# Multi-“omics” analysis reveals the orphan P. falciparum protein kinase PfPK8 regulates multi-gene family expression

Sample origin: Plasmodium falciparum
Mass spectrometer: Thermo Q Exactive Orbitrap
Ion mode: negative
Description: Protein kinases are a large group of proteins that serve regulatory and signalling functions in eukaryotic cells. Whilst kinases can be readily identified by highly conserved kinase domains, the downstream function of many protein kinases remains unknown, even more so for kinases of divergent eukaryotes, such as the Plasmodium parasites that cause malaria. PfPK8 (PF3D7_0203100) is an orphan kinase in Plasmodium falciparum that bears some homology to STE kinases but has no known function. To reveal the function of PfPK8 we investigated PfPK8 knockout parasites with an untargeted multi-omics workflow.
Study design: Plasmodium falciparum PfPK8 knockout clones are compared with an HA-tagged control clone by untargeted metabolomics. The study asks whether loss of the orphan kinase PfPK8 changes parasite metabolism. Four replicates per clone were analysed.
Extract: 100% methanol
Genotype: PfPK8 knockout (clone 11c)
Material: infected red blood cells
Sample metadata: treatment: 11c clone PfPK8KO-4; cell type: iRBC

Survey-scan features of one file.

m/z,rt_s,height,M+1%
164.072,812,4.7e4,-
715.101,813,2.7e5,29
248.033,813,2.1e5,7
1040.181,813,1.5e5,40
592.140,813,1.3e5,25
595.097,813,7.4e4,-
306.030,813,5.5e4,-
86.514,813,5.4e4,-
134.048,814,3.2e5,4
384.012,814,1.6e5,10
211.001,814,1.1e5,-
557.143,814,9.0e4,-
731.076,814,8.0e4,-
172.524,814,6.4e4,-
1024.560,815,1.1e5,-
386.036,815,1.0e5,-
798.392,815,1.0e5,-
1062.162,815,9.3e4,39
424.033,815,9.1e4,-
752.160,815,7.8e4,39
676.124,815,5.6e4,-
103.999,815,5.4e4,-
1077.240,815,4.9e4,-
346.010,815,2.7e5,8
112.977,815,2.3e5,-
346.112,815,1.3e5,-
147.030,815,1.2e5,-
112.997,815,1.2e5,-
444.030,815,9.0e4,-
306.039,815,7.0e4,-
818.168,815,6.8e4,-
622.151,816,3.5e5,25
405.096,816,1.3e5,-
493.109,816,8.0e4,-
487.252,817,2.7e5,22
366.131,817,7.5e4,-
245.089,817,6.5e4,-
241.012,817,5.7e4,-
257.078,818,9.9e4,-
542.114,819,2.6e5,25
112.994,819,2.5e5,-
579.172,819,4.8e4,21
564.096,820,7.5e4,-
477.185,820,6.9e4,-
297.071,820,5.5e4,-
471.147,821,1.4e5,19
515.090,822,7.3e4,-
217.033,823,2.2e5,-
502.134,823,7.9e4,-
228.099,823,5.8e4,-
391.109,824,4.2e5,14
647.387,824,2.3e5,36
228.052,824,1.0e5,-
242.187,824,8.7e4,-
112.998,824,6.6e4,-
413.092,824,5.2e4,-
328.149,824,5.1e4,-
229.155,824,4.8e4,-
873.556,825,1.2e5,53
524.116,825,7.7e4,-
203.067,825,7.6e4,-
129.019,825,6.4e4,-
214.832,825,5.0e4,-
112.978,826,2.2e5,-
195.032,826,1.9e5,-
195.066,826,1.1e5,-
542.221,826,6.2e4,-
168.028,827,4.1e5,-
146.057,827,1.1e5,-
364.087,827,8.9e4,-
318.095,827,8.0e4,-
332.110,827,6.9e4,-
417.163,827,6.6e4,-
208.020,827,5.2e4,-
357.134,827,5.1e4,-
188.056,828,4.2e5,8
131.046,828,3.0e5,-
247.093,828,1.5e5,-
315.082,828,1.3e5,-
598.382,828,1.1e5,42
184.002,828,1.0e5,-
824.550,828,8.4e4,39
193.072,828,7.7e4,-
545.196,828,5.3e4,-
362.121,829,1.3e5,-
202.083,829,7.8e4,-
295.093,829,7.3e4,-
271.037,829,5.4e4,-
475.112,829,5.2e4,-
302.099,830,3.5e5,14
146.036,830,7.5e4,-
283.055,830,7.3e4,-
858.160,830,7.3e4,-
430.107,830,4.7e4,-
181.072,831,4.4e5,10
146.058,831,1.2e5,-
248.078,831,7.4e4,-
148.050,831,6.4e4,-
251.071,831,5.9e4,-
939.576,831,5.5e4,-
556.139,831,4.9e4,-
323.034,831,4.8e4,-
102.056,832,1.2e5,-
831.138,832,1.2e5,34
261.035,832,1.1e5,-
88.040,832,7.1e4,-
713.410,832,5.3e4,-
168.043,833,1.2e5,-
523.153,833,8.4e4,-
912.165,833,7.8e4,-
115.051,833,5.9e4,-
217.083,833,4.9e4,-
684.084,834,2.5e5,24
924.182,834,1.8e5,36
115.004,834,7.7e4,-
340.126,834,6.5e4,-
243.062,835,3.1e5,-
145.051,835,1.7e5,-
991.168,835,1.4e5,38
306.123,835,1.2e5,-
248.023,835,1.0e5,-
146.034,835,9.5e4,-
1005.147,835,5.0e4,-
1004.643,836,9.7e4,-
230.054,837,1.1e5,-
112.999,837,5.7e4,-
578.010,837,4.8e4,-
662.221,838,4.3e5,24
1147.197,838,4.0e5,87
662.195,838,2.7e5,-
661.950,838,2.4e5,-
261.102,838,2.1e5,-
562.035,838,1.5e5,-
150.525,838,1.3e5,-
171.103,838,1.2e5,-
662.603,838,8.5e4,-
232.046,839,1.9e5,-
265.083,839,1.6e5,-
540.009,839,7.1e4,-
776.090,839,5.5e4,-
608.138,840,2.5e5,-
568.156,840,1.9e5,18
410.027,840,8.1e4,-
165.526,841,1.3e5,-
112.996,841,1.2e5,-
969.688,842,3.7e5,31
121.041,842,2.1e5,-
469.065,842,2.0e5,-
1123.230,842,2.6e5,-
107.690,842,1.8e5,-
151.021,842,1.3e5,-
348.105,842,1.2e5,-
408.012,842,1.0e5,-
306.217,842,5.0e4,-
107.801,842,4.7e4,-
288.066,843,4.6e5,-
367.990,843,1.9e5,-
369.987,843,1.3e5,-
661.917,843,1.1e5,-
153.067,843,1.1e5,-
609.139,843,5.6e4,-
99.055,843,5.0e4,-
210.088,844,3.2e5,-
153.532,844,2.5e5,-
243.614,844,1.1e5,-
260.088,844,9.1e4,-
114.936,845,3.7e5,-
423.152,845,2.8e5,13
228.099,845,2.7e5,-
112.994,845,2.3e5,-
177.034,845,1.9e5,-
112.979,845,1.7e5,-
129.541,845,1.6e5,-
145.062,845,1.3e5,-
1124.230,845,1.3e5,-
160.007,845,1.2e5,-
254.079,846,4.5e5,-
1122.728,846,3.1e5,69
143.046,846,2.5e5,-
135.541,846,1.8e5,-
197.057,846,1.7e5,-
1098.255,846,1.5e5,83
1251.798,846,9.8e4,-
171.077,846,8.6e4,-
331.039,846,7.7e4,-
920.242,847,2.9e5,46
337.044,847,1.9e5,-
1227.327,847,9.8e4,-
87.056,847,9.2e4,-
211.076,848,2.1e5,-
179.046,848,1.2e5,-
358.209,849,2.6e5,-
336.167,849,8.2e4,-
242.077,849,6.9e4,-
307.042,850,9.3e4,-
1252.803,850,8.7e4,-
942.224,851,8.2e4,-
842.166,852,1.1e5,-
214.144,852,5.0e4,-
112.994,853,2.2e5,-
